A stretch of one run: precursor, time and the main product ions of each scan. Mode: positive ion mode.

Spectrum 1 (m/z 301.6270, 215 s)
• 95.0572 ... 551
• 105.0417 ... 210
• 151.0889 ... 661
• 170.9574 ... 225
• 172.9575 ... 423
• 174.9566 ... 999
• 218.9495 ... 452
• 234.0338 ... 460
• 269.0424 ... 211
• 278.0277 ... 304

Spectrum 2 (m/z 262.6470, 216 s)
• 81.0392 ... 132
• 95.0563 ... 139
• 105.0429 ... 337
• 125.9994 ... 130
• 127.0074 ... 999
• 152.9895 ... 202
• 171.0015 ... 474
• 186.0863 ... 554
• 230.0782 ... 377
• 247.1112 ... 140

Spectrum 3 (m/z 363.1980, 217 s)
• 103.0271 ... 18
• 105.0426 ... 368
• 106.0461 ... 27
• 144.0583 ... 9
• 199.1043 ... 80
• 200.1095 ... 18
• 241.1175 ... 76
• 259.1301 ... 33
• 303.1744 ... 16
• 363.1979 ... 999

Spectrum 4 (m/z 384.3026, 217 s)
• 130.0980 ... 153
• 144.0791 ... 236
• 168.1538 ... 375
• 186.1658 ... 658
• 187.1691 ... 77
• 214.1635 ... 95
• 228.1800 ... 160
• 364.2756 ... 286
• 366.2892 ... 72
• 384.3029 ... 999

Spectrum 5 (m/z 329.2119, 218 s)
• 103.0268 ... 20
• 105.0428 ... 372
• 106.0457 ... 31
• 137.0475 ... 25
• 165.1175 ... 144
• 207.1310 ... 91
• 225.1441 ... 23
• 259.1303 ... 44
• 269.1871 ... 29
• 329.2122 ... 999

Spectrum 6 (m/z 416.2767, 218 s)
• 89.0128 ... 282
• 200.1281 ... 116
• 200.1825 ... 110
• 218.1405 ... 296
• 228.1796 ... 95
• 340.2745 ... 151
• 358.2315 ... 65
• 398.3190 ... 354
• 399.3219 ... 95
• 416.2760 ... 999

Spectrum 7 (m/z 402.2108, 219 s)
• 105.0430 ... 169
• 144.0576 ... 999
• 145.0614 ... 122
• 156.1160 ... 322
• 199.1048 ... 123
• 241.1180 ... 222
• 259.1304 ... 933
• 260.1329 ... 164
• 399.3228 ... 83
• 402.2102 ... 308

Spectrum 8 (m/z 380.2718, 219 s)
• 105.0432 ... 141
• 144.0573 ... 100
• 182.1344 ... 799
• 183.1359 ... 141
• 210.1314 ... 180
• 364.2755 ... 560
• 365.2781 ... 92
• 378.1801 ... 119
• 378.2916 ... 94
• 380.2719 ... 999

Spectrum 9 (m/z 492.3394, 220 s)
• 95.0322 ... 243
• 139.0883 ... 135
• 144.0579 ... 102
• 151.0891 ... 145
• 387.2565 ... 164
• 389.2724 ... 999
• 390.2756 ... 296
• 446.3322 ... 95
• 448.3477 ... 532
• 449.3511 ... 160

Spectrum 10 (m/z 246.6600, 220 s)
• 95.0316 ... 155
• 95.0572 ... 86
• 97.0114 ... 137
• 105.0429 ... 77
• 121.0142 ... 455
• 139.0265 ... 999
• 139.0878 ... 94
• 151.0890 ... 148
• 198.1050 ... 980
• 199.1074 ... 82

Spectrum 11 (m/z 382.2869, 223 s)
• 88.0464 ... 199
• 198.1300 ... 210
• 214.1638 ... 317
• 216.1422 ... 402
• 228.1434 ... 542
• 364.2397 ... 448
• 364.2751 ... 714
• 365.2795 ... 190
• 368.3086 ... 283
• 382.2862 ... 999

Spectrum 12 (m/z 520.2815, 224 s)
• 127.0076 ... 623
• 145.0207 ... 344
• 185.0784 ... 721
• 416.2297 ... 300
• 417.2145 ... 560
• 419.2291 ... 999
• 421.2450 ... 616
• 476.2900 ... 619
• 478.3057 ... 828
• 480.3208 ... 698

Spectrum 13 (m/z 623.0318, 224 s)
• 331.9447 ... 107
• 393.9643 ... 158
• 413.9702 ... 106
• 415.9648 ... 103
• 455.9819 ... 166
• 475.9886 ... 218
• 477.9851 ... 312
• 540.0030 ... 791
• 558.0143 ... 234
• 623.0306 ... 999

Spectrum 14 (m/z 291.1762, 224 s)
• 91.0239 ... 80
• 93.0422 ... 70
• 95.0559 ... 83
• 103.0270 ... 102
• 105.0422 ... 724
• 119.0589 ... 63
• 151.0891 ... 59
• 187.1037 ... 130
• 222.1299 ... 74
• 291.1725 ... 999

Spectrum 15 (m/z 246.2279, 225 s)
• 88.0461 ... 137
• 95.0317 ... 243
• 97.0118 ... 243
• 121.0143 ... 539
• 139.0267 ... 999
• 189.1214 ... 150
• 198.1050 ... 649
• 228.2153 ... 149
• 244.1920 ... 126
• 246.2272 ... 659

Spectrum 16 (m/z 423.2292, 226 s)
• 144.0580 ... 60
• 185.0781 ... 40
• 201.0188 ... 922
• 202.0216 ... 83
• 203.0345 ... 786
• 204.0371 ... 47
• 245.1720 ... 41
• 258.1545 ... 56
• 421.3371 ... 41
• 423.2290 ... 999

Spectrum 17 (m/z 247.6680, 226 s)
• 81.0403 ... 83
• 95.0321 ... 298
• 95.0573 ... 84
• 97.0114 ... 145
• 121.0140 ... 495
• 139.0266 ... 999
• 154.1110 ... 81
• 189.1205 ... 91
• 198.1054 ... 867
• 199.1091 ... 86

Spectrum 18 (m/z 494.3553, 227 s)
• 95.0320 ... 267
• 113.0443 ... 46
• 141.1037 ... 50
• 391.2880 ... 999
• 392.2910 ... 281
• 393.2992 ... 43
• 406.3958 ... 91
• 450.3618 ... 580
• 451.3683 ... 203
• 452.3667 ... 34

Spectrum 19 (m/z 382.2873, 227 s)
• 88.0460 ... 117
• 139.0877 ... 100
• 140.1201 ... 543
• 144.0582 ... 115
• 186.1292 ... 999
• 187.1316 ... 102
• 216.1421 ... 98
• 228.1426 ... 246
• 364.2753 ... 409
• 382.2878 ... 588

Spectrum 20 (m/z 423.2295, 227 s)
• 110.0331 ... 123
• 114.0283 ... 120
• 144.0577 ... 199
• 151.0899 ... 164
• 185.0772 ... 147
• 186.1297 ... 111
• 226.1273 ... 999
• 227.1297 ... 146
• 293.1984 ... 122
• 423.2282 ... 122

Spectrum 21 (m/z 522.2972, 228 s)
• 127.0076 ... 300
• 151.0893 ... 100
• 235.1108 ... 51
• 293.1991 ... 158
• 419.2301 ... 682
• 420.2332 ... 201
• 421.2347 ... 55
• 478.3056 ... 999
• 479.3089 ... 323
• 480.3095 ... 91

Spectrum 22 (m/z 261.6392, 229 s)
• 95.0569 ... 110
• 124.9917 ... 160
• 127.0078 ... 555
• 137.0722 ... 85
• 151.0891 ... 277
• 152.9891 ... 449
• 171.0012 ... 999
• 186.0867 ... 195
• 214.1999 ... 74
• 230.0797 ... 243

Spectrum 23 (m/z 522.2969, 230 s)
• 127.0077 ... 299
• 151.0894 ... 98
• 235.1108 ... 49
• 293.1992 ... 152
• 419.2299 ... 582
• 420.2332 ... 175
• 421.2345 ... 45
• 478.3058 ... 999
• 479.3088 ... 316
• 480.3096 ... 95

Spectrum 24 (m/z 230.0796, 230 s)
• 67.0103 ... 70
• 93.0158 ... 95
• 105.0430 ... 69
• 111.0285 ... 210
• 124.9909 ... 485
• 125.9971 ... 108
• 127.0077 ... 999
• 128.9872 ... 144
• 152.9897 ... 738
• 171.0016 ... 365

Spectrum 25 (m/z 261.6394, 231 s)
• 95.0573 ... 115
• 109.0750 ... 76
• 124.9920 ... 197
• 127.0077 ... 533
• 137.0719 ... 82
• 151.0894 ... 277
• 152.9894 ... 488
• 171.0016 ... 999
• 186.0866 ... 148
• 230.0792 ... 211

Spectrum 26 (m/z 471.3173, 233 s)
• 142.0993 ... 82
• 144.0576 ... 999
• 145.0609 ... 105
• 212.1473 ... 62
• 312.2422 ... 98
• 328.2377 ... 92
• 340.2385 ... 420
• 341.2422 ... 99
• 455.3221 ... 80
• 471.3169 ... 183

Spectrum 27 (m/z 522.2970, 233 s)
• 127.0075 ... 210
• 235.1107 ... 85
• 263.1074 ... 267
• 264.1100 ... 47
• 419.2301 ... 895
• 420.2336 ... 259
• 421.2401 ... 144
• 478.3058 ... 999
• 479.3087 ... 327
• 480.3158 ... 161

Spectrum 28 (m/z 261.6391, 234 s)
• 105.0428 ... 130
• 127.0075 ... 999
• 145.0777 ... 225
• 151.0902 ... 138
• 152.9888 ... 240
• 165.0256 ... 97
• 171.0017 ... 517
• 185.0797 ... 130
• 186.0865 ... 413
• 230.0791 ... 231

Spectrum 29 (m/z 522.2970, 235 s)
• 127.0082 ... 239
• 145.0198 ... 64
• 235.1110 ... 91
• 263.1076 ... 307
• 419.2303 ... 999
• 420.2331 ... 293
• 421.2357 ... 87
• 478.3048 ... 963
• 479.3083 ... 335
• 480.3108 ... 83

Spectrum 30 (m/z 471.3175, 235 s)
• 144.0579 ... 999
• 145.0608 ... 112
• 254.1973 ... 107
• 312.2428 ... 210
• 324.2425 ... 125
• 328.2390 ... 71
• 340.2384 ... 182
• 342.2516 ... 48
• 455.3221 ... 191
• 471.3183 ... 74

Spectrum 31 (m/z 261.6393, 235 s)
• 91.0256 ... 113
• 105.0423 ... 149
• 127.0075 ... 999
• 145.0780 ... 113
• 152.9902 ... 159
• 171.0016 ... 333
• 186.0868 ... 330
• 188.0510 ... 102
• 230.0788 ... 163
• 235.1124 ... 115

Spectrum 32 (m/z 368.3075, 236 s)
• 114.1015 ... 77
• 140.0836 ... 80
• 170.1695 ... 941
• 171.1731 ... 101
• 214.1631 ... 999
• 215.1678 ... 111
• 216.1427 ... 101
• 254.1966 ... 73
• 352.2388 ... 163
• 368.3074 ... 766

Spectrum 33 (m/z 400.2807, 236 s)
• 89.0129 ... 143
• 172.1126 ... 101
• 184.1864 ... 218
• 202.1447 ... 170
• 216.1423 ... 125
• 228.1794 ... 432
• 246.1371 ... 176
• 382.3233 ... 999
• 383.3267 ... 225
• 400.2795 ... 433

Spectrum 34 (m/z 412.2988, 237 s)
• 105.0431 ... 220
• 130.0990 ... 158
• 182.1345 ... 999
• 214.1632 ... 211
• 218.1738 ... 209
• 228.1434 ... 265
• 262.1662 ... 332
• 392.3079 ... 254
• 410.3185 ... 286
• 412.2968 ... 395

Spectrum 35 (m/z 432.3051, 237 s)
• 105.0427 ... 776
• 106.0464 ... 76
• 218.1740 ... 132
• 234.1697 ... 287
• 262.1662 ... 999
• 263.1692 ... 209
• 414.2942 ... 91
• 416.3096 ... 394
• 417.3139 ... 80
• 432.3050 ... 762

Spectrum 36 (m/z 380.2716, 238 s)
• 95.0570 ... 26
• 137.0726 ... 26
• 155.0848 ... 25
• 182.1344 ... 999
• 183.1375 ... 117
• 184.1865 ... 208
• 228.1795 ... 242
• 229.1829 ... 26
• 378.2914 ... 27
• 380.2712 ... 358

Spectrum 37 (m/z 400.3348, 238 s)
• 184.1865 ... 297
• 228.1797 ... 520
• 229.1831 ... 77
• 243.1560 ... 65
• 324.2801 ... 92
• 380.3092 ... 48
• 382.3238 ... 999
• 383.3261 ... 241
• 398.3175 ... 70
• 400.3338 ... 154

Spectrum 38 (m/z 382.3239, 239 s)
• 128.1191 ... 71
• 172.1133 ... 104
• 182.1343 ... 697
• 183.1382 ... 66
• 184.1863 ... 800
• 185.1901 ... 101
• 228.1792 ... 999
• 229.1828 ... 134
• 380.2719 ... 164
• 382.3234 ... 795

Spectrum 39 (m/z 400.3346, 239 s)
• 184.1867 ... 663
• 185.1903 ... 105
• 200.1818 ... 64
• 228.1795 ... 760
• 229.1835 ... 118
• 244.1761 ... 92
• 324.2797 ... 96
• 382.3232 ... 999
• 383.3265 ... 279
• 400.3360 ... 169

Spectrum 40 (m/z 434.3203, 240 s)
• 105.0424 ... 270
• 218.1735 ... 291
• 234.1690 ... 79
• 262.1660 ... 545
• 263.1700 ... 89
• 358.2666 ... 83
• 416.3092 ... 999
• 417.3128 ... 292
• 432.3044 ... 122
• 434.3197 ... 94

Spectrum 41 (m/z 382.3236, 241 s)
• 128.1183 ... 77
• 154.1006 ... 49
• 172.1131 ... 78
• 182.1340 ... 65
• 184.1864 ... 882
• 185.1899 ... 127
• 228.1795 ... 999
• 229.1834 ... 159
• 380.3070 ... 102
• 382.3238 ... 983

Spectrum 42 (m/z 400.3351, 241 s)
• 172.1132 ... 66
• 184.1869 ... 550
• 185.1901 ... 79
• 200.1823 ... 91
• 228.1800 ... 999
• 229.1826 ... 141
• 324.2798 ... 71
• 382.3232 ... 760
• 383.3275 ... 182
• 400.3352 ... 108

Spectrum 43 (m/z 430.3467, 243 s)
• 105.0430 ... 82
• 130.0979 ... 57
• 182.1703 ... 47
• 200.1827 ... 999
• 201.1859 ... 140
• 218.1738 ... 99
• 228.1801 ... 69
• 262.1660 ... 118
• 416.3090 ... 139
• 428.3086 ... 47

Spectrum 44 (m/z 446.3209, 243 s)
• 105.0428 ... 149
• 134.0725 ... 200
• 139.0882 ... 152
• 262.1668 ... 99
• 274.1667 ... 242
• 275.1703 ... 39
• 300.2211 ... 41
• 428.3099 ... 999
• 429.3135 ... 317
• 430.3173 ... 49

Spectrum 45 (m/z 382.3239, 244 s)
• 128.1187 ... 87
• 154.1008 ... 65
• 172.1129 ... 89
• 184.1865 ... 863
• 185.1900 ... 115
• 210.1676 ... 44
• 228.1797 ... 967
• 229.1830 ... 140
• 380.3078 ... 62
• 382.3237 ... 999

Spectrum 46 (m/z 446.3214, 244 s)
• 105.0424 ... 216
• 134.0728 ... 267
• 139.0883 ... 197
• 262.1651 ... 149
• 274.1657 ... 219
• 300.2198 ... 54
• 428.3095 ... 999
• 429.3133 ... 294
• 430.3152 ... 46
• 444.3100 ... 54

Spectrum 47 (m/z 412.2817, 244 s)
• 105.0428 ... 380
• 139.0882 ... 265
• 184.1141 ... 315
• 218.1740 ... 289
• 228.1798 ... 385
• 246.1371 ... 348
• 262.1657 ... 450
• 394.3245 ... 859
• 395.3260 ... 215
• 412.2816 ... 999

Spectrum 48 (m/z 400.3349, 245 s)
• 130.0981 ... 139
• 182.1709 ... 62
• 184.1862 ... 47
• 200.1824 ... 999
• 201.1861 ... 103
• 228.1795 ... 691
• 229.1829 ... 113
• 382.3234 ... 180
• 383.3264 ... 43
• 400.3372 ... 44

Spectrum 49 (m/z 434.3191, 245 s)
• 105.0428 ... 321
• 202.1441 ... 441
• 218.1736 ... 432
• 219.1759 ... 89
• 262.1661 ... 999
• 263.1695 ... 166
• 416.3097 ... 737
• 417.3126 ... 228
• 432.3064 ... 74
• 434.3194 ... 96

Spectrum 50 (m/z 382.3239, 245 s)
• 86.0671 ... 56
• 128.1189 ... 74
• 154.1006 ... 65
• 172.1129 ... 76
• 184.1866 ... 918
• 185.1902 ... 124
• 228.1798 ... 999
• 229.1831 ... 149
• 380.3078 ... 150
• 382.3235 ... 929

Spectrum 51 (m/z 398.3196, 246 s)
• 130.0983 ... 105
• 170.1692 ... 267
• 172.1121 ... 73
• 182.1714 ... 68
• 200.1826 ... 935
• 201.1855 ... 110
• 228.1796 ... 999
• 229.1832 ... 127
• 382.3221 ... 63
• 398.3201 ... 77

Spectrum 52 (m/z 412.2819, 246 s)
• 105.0427 ... 595
• 139.0879 ... 211
• 151.0890 ... 187
• 218.1736 ... 770
• 246.1370 ... 384
• 258.1541 ... 224
• 262.1659 ... 854
• 394.3248 ... 999
• 395.3267 ... 280
• 412.2812 ... 690

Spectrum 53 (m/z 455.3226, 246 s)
• 144.0576 ... 999
• 145.0611 ... 115
• 170.0968 ... 67
• 196.1511 ... 96
• 240.1445 ... 112
• 312.2419 ... 102
• 324.2428 ... 548
• 325.2460 ... 120
• 435.3268 ... 111
• 455.3207 ... 64

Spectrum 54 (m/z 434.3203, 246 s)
• 105.0427 ... 709
• 202.1438 ... 215
• 218.1737 ... 196
• 228.1797 ... 113
• 234.1695 ... 999
• 235.1742 ... 145
• 262.1660 ... 821
• 263.1689 ... 166
• 416.3092 ... 634
• 417.3137 ... 180

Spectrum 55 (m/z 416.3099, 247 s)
• 105.0427 ... 588
• 106.0466 ... 66
• 218.1734 ... 902
• 219.1767 ... 159
• 254.1970 ... 117
• 262.1660 ... 924
• 263.1700 ... 172
• 333.1934 ... 169
• 396.3388 ... 43
• 416.3089 ... 999

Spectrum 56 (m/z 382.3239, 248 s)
• 151.0897 ... 155
• 152.0923 ... 119
• 154.1021 ... 90
• 184.1863 ... 876
• 185.1901 ... 133
• 228.1803 ... 999
• 229.1835 ... 151
• 366.2555 ... 292
• 380.3069 ... 405
• 382.3230 ... 922

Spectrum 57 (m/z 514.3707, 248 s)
• 144.0786 ... 34
• 162.0903 ... 22
• 236.1337 ... 999
• 237.1371 ... 122
• 496.3592 ... 150
• 497.3633 ... 60
• 514.3709 ... 480

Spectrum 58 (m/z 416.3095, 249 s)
• 105.0427 ... 751
• 106.0464 ... 76
• 218.1735 ... 987
• 219.1770 ... 184
• 244.1541 ... 45
• 254.1969 ... 120
• 255.2005 ... 26
• 262.1662 ... 999
• 263.1697 ... 199
• 416.3093 ... 886

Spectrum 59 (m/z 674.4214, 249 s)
• 185.0788 ... 999
• 186.0845 ... 185
• 187.0764 ... 38
• 229.0719 ... 82
• 230.0795 ... 227
• 612.4195 ... 34
• 630.4305 ... 246
• 631.4330 ... 116
• 632.4308 ... 35
• 674.4219 ... 205

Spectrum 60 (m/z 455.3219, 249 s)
• 144.0576 ... 999
• 145.0611 ... 119
• 170.0966 ... 62
• 196.1508 ... 166
• 222.1322 ... 110
• 240.1438 ... 144
• 312.2418 ... 99
• 324.2428 ... 519
• 325.2465 ... 108
• 455.3215 ... 67

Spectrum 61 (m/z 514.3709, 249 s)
• 144.0795 ... 43
• 236.1335 ... 999
• 237.1369 ... 113
• 362.2951 ... 23
• 455.2109 ... 28
• 480.3152 ... 34
• 494.3420 ... 54
• 496.3600 ... 196
• 497.3642 ... 58
• 514.3704 ... 542

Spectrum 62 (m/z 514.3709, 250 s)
• 144.0786 ... 38
• 236.1336 ... 834
• 237.1370 ... 104
• 478.3494 ... 23
• 496.3594 ... 304
• 497.3619 ... 102
• 498.3652 ... 17
• 514.3704 ... 999

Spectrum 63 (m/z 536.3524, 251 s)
• 184.0533 ... 27
• 433.2864 ... 192
• 434.2897 ... 54
• 449.2820 ... 999
• 450.2853 ... 285
• 451.2890 ... 43
• 477.2779 ... 158
• 478.2811 ... 44
• 536.3530 ... 224

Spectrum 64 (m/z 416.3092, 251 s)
• 105.0427 ... 365
• 106.0460 ... 35
• 218.1734 ... 628
• 219.1765 ... 128
• 244.1546 ... 30
• 254.1966 ... 82
• 255.1991 ... 16
• 262.1660 ... 646
• 263.1693 ... 130
• 416.3090 ... 999

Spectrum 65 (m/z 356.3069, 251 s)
• 127.0077 ... 41
• 140.0833 ... 36
• 144.0600 ... 35
• 154.0994 ... 125
• 172.1124 ... 129
• 210.1682 ... 48
• 228.1796 ... 999
• 229.1822 ... 113
• 354.2250 ... 35
• 356.3071 ... 34

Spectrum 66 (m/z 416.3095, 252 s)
• 105.0427 ... 636
• 106.0462 ... 61
• 216.1574 ... 33
• 218.1734 ... 852
• 219.1767 ... 156
• 244.1545 ... 47
• 254.1964 ... 89
• 262.1661 ... 883
• 263.1699 ... 186
• 416.3092 ... 999

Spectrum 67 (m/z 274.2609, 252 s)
• 70.0336 ... 22
• 88.0466 ... 85
• 102.0638 ... 42
• 105.0421 ... 8
• 106.0594 ... 97
• 212.2203 ... 15
• 230.2313 ... 37
• 256.2487 ... 200
• 257.2523 ... 27
• 274.2606 ... 999

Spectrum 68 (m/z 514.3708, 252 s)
• 144.0572 ... 36
• 144.0788 ... 42
• 236.1335 ... 868
• 237.1369 ... 102
• 478.3475 ... 32
• 496.3592 ... 332
• 497.3623 ... 118
• 498.3636 ... 23
• 512.3477 ... 29
• 514.3703 ... 999

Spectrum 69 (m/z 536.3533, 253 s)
• 184.0540 ... 122
• 433.2862 ... 189
• 434.2892 ... 50
• 449.2820 ... 999
• 450.2853 ... 295
• 451.2874 ... 44
• 477.2776 ... 176
• 478.2810 ... 50
• 518.3207 ... 29
• 536.3530 ... 204

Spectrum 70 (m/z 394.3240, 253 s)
• 100.0843 ... 95
• 139.0882 ... 34
• 140.0840 ... 16
• 158.0956 ... 15
• 210.2040 ... 56
• 228.1795 ... 175
• 229.1826 ... 23
• 324.2416 ... 29
• 392.3087 ... 17
• 394.3237 ... 999

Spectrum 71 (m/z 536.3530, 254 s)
• 184.0541 ... 72
• 433.2859 ... 183
• 434.2904 ... 55
• 447.2658 ... 104
• 449.2819 ... 999
• 450.2863 ... 287
• 451.2892 ... 43
• 477.2791 ... 161
• 478.2812 ... 40
• 536.3520 ... 205

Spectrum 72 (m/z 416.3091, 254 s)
• 105.0430 ... 78
• 114.1019 ... 61
• 184.1865 ... 999
• 185.1901 ... 139
• 212.1467 ... 38
• 218.1747 ... 101
• 250.1640 ... 34
• 262.1653 ... 116
• 414.3497 ... 61
• 416.3081 ... 104

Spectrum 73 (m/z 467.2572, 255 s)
• 144.0578 ... 534
• 201.0186 ... 814
• 203.0344 ... 676
• 208.1521 ... 105
• 262.1661 ... 92
• 294.2304 ... 390
• 295.2332 ... 83
• 336.2433 ... 438
• 337.2469 ... 85
• 467.2562 ... 999

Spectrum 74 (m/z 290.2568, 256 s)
• 88.0466 ... 201
• 95.0568 ... 41
• 105.0437 ... 43
• 118.0614 ... 128
• 122.0549 ... 41
• 228.2148 ... 26
• 242.2322 ... 999
• 243.2352 ... 160
• 272.2451 ... 48
• 290.2566 ... 476

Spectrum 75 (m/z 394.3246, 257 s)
• 100.0844 ... 99
• 139.0882 ... 103
• 151.0894 ... 31
• 172.1129 ... 31
• 210.2034 ... 57
• 228.1801 ... 212
• 229.1825 ... 28
• 238.2001 ... 30
• 246.1368 ... 32
• 394.3239 ... 999

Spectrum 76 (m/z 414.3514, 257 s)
• 105.0423 ... 69
• 128.1183 ... 99
• 184.1863 ... 999
• 185.1897 ... 124
• 214.1633 ... 21
• 218.1749 ... 20
• 262.1659 ... 225
• 263.1703 ... 25
• 382.3220 ... 29
• 414.3499 ... 32

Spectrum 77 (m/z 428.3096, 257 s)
• 105.0425 ... 475
• 106.0468 ... 44
• 134.0722 ... 353
• 139.0869 ... 36
• 228.1786 ... 72
• 262.1661 ... 999
• 263.1695 ... 172
• 408.3398 ... 70
• 426.3497 ... 48
• 428.3097 ... 586

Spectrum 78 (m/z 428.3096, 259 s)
• 105.0427 ... 350
• 106.0463 ... 35
• 134.0723 ... 418
• 135.0754 ... 47
• 139.0876 ... 56
• 244.1908 ... 26
• 262.1659 ... 92
• 272.1872 ... 25
• 390.2945 ... 18
• 428.3096 ... 999

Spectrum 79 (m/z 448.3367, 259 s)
• 105.0429 ... 170
• 144.0568 ... 51
• 179.1220 ... 23
• 218.1732 ... 999
• 219.1772 ... 166
• 228.1786 ... 25
• 304.2148 ... 46
• 428.3086 ... 53
• 430.2869 ... 34
• 448.3328 ... 41

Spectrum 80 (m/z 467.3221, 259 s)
• 144.0577 ... 999
• 152.1201 ... 93
• 208.1518 ... 371
• 262.1664 ... 96
• 294.2311 ... 661
• 295.2338 ... 125
• 336.2433 ... 830
• 337.2466 ... 184
• 465.3651 ... 94
• 467.3191 ... 115

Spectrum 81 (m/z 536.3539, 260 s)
• 431.2708 ... 83
• 433.2857 ... 187
• 447.2664 ... 432
• 448.2707 ... 110
• 449.2820 ... 999
• 450.2850 ... 285
• 451.2975 ... 390
• 459.2656 ... 135
• 477.2777 ... 78
• 536.3532 ... 169

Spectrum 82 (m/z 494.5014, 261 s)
• 72.0490 ... 29
• 144.0581 ... 39
• 236.1345 ... 55
• 406.3973 ... 999
• 407.4020 ... 304
• 408.4062 ... 32
• 423.4205 ... 48
• 477.4728 ... 336
• 478.4771 ... 140
• 494.5013 ... 292

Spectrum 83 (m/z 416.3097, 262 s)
• 105.0426 ... 254
• 106.0465 ... 23
• 218.1734 ... 999
• 219.1769 ... 171

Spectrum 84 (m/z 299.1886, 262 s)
• 105.0418 ... 57
• 131.0616 ... 82
• 145.0778 ... 999
• 146.0818 ... 106
• 147.0922 ... 54
• 169.0811 ... 75
• 171.0961 ... 54
• 197.1139 ... 95
• 284.1631 ... 69
• 299.1884 ... 335

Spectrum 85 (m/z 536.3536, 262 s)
• 433.2866 ... 190
• 434.2907 ... 56
• 447.2652 ... 125
• 448.2702 ... 35
• 449.2820 ... 999
• 450.2859 ... 280
• 451.2916 ... 58
• 459.2670 ... 96
• 477.2777 ... 47
• 536.3516 ... 188

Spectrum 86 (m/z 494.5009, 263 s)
• 72.0495 ... 26
• 144.0566 ... 26
• 236.1331 ... 93
• 406.3981 ... 999
• 407.4015 ... 301
• 408.4081 ... 27
• 423.4257 ... 65
• 477.4742 ... 381
• 478.4770 ... 112
• 494.5006 ... 285

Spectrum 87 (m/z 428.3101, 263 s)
• 105.0428 ... 753
• 106.0461 ... 75
• 134.0723 ... 999
• 135.0758 ... 106
• 228.1794 ... 78
• 244.1903 ... 86
• 262.1664 ... 216
• 394.3240 ... 134
• 426.3516 ... 232
• 428.3096 ... 899

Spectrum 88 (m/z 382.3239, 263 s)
• 128.1182 ... 30
• 140.0831 ... 25
• 154.1003 ... 99
• 172.1129 ... 108
• 184.1864 ... 307
• 185.1902 ... 25
• 210.1676 ... 53
• 228.1795 ... 999
• 229.1824 ... 125
• 382.3243 ... 29

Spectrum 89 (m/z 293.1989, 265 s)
• 81.0043 ... 82
• 93.0414 ... 76
• 95.0211 ... 151
• 95.0575 ... 138
• 105.0425 ... 78
• 109.0745 ... 70
• 133.0769 ... 73
• 151.0890 ... 999
• 152.0930 ... 61
• 177.1067 ... 73

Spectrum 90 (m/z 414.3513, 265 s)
• 105.0426 ... 128
• 154.1006 ... 60
• 172.1127 ... 82
• 210.1679 ... 36
• 218.1737 ... 73
• 228.1796 ... 999
• 229.1830 ... 134
• 262.1661 ... 549
• 263.1699 ... 69
• 414.3512 ... 41

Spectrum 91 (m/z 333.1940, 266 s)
• 107.0588 ... 584
• 119.0576 ... 634
• 125.9995 ... 424
• 127.0072 ... 884
• 134.0715 ... 637
• 145.0184 ... 461
• 163.0561 ... 464
• 186.0875 ... 650
• 193.0295 ... 795
• 333.1903 ... 999

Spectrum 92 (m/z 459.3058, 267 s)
• 105.0424 ... 419
• 134.0720 ... 348
• 139.0882 ... 187
• 144.0575 ... 999
• 145.0602 ... 490
• 225.1102 ... 191
• 262.1660 ... 292
• 302.1811 ... 389
• 428.3108 ... 562
• 429.3142 ... 175

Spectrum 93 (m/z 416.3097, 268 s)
• 105.0427 ... 271
• 106.0463 ... 26
• 244.1545 ... 62
• 262.1662 ... 999
• 263.1696 ... 201
• 290.1992 ... 22

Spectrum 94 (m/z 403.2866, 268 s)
• 105.0102 ... 18
• 105.0428 ... 16
• 166.0491 ... 16
• 179.0596 ... 39
• 218.1735 ... 34
• 291.1549 ... 143
• 292.1597 ... 22
• 318.2677 ... 73
• 319.2712 ... 40
• 403.2860 ... 999

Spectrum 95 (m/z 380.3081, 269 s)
• 86.0311 ... 67
• 105.0099 ... 89
• 151.0890 ... 183
• 154.1009 ... 92
• 172.1128 ... 89
• 210.1677 ... 56
• 212.2189 ... 47
• 228.1797 ... 999
• 229.1834 ... 115
• 318.2687 ... 347

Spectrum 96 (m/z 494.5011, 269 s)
• 72.0498 ... 32
• 184.0547 ... 69
• 201.0189 ... 23
• 406.3982 ... 999
• 407.4012 ... 302
• 408.4059 ... 42
• 423.4241 ... 75
• 477.4733 ... 354
• 478.4781 ... 143
• 494.5005 ... 312

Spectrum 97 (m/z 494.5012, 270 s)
• 72.0495 ... 35
• 104.0792 ... 33
• 184.0535 ... 182
• 406.3979 ... 999
• 407.4012 ... 311
• 408.4021 ... 42
• 423.4250 ... 57
• 477.4746 ... 316
• 478.4782 ... 118
• 494.5010 ... 283

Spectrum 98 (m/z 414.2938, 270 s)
• 105.0431 ... 284
• 127.0078 ... 45
• 151.0894 ... 232
• 177.1087 ... 36
• 228.1789 ... 48
• 244.1556 ... 41
• 262.1662 ... 999
• 263.1699 ... 173
• 293.2014 ... 53
• 414.2948 ... 31

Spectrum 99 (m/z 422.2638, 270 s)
• 95.0577 ... 220
• 105.0430 ... 745
• 127.0084 ... 410
• 186.0863 ... 222
• 220.1155 ... 236
• 248.1485 ... 269
• 358.2647 ... 999
• 359.2639 ... 314
• 420.3430 ... 349
• 422.2621 ... 844

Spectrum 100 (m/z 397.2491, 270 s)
• 81.0389 ... 233
• 95.0569 ... 191
• 151.0893 ... 184
• 185.0770 ... 196
• 228.1797 ... 338
• 291.2217 ... 259
• 308.2872 ... 269
• 309.1146 ... 174
• 347.2090 ... 229
• 397.2494 ... 999

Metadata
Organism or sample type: Boletus fibrillosus
Instrument: impact HD
Extract: methanol
Setting: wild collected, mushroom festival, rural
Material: mushroom fruiting body tissue
Study: Mount Pisgah Mushrooms 2019 Samples
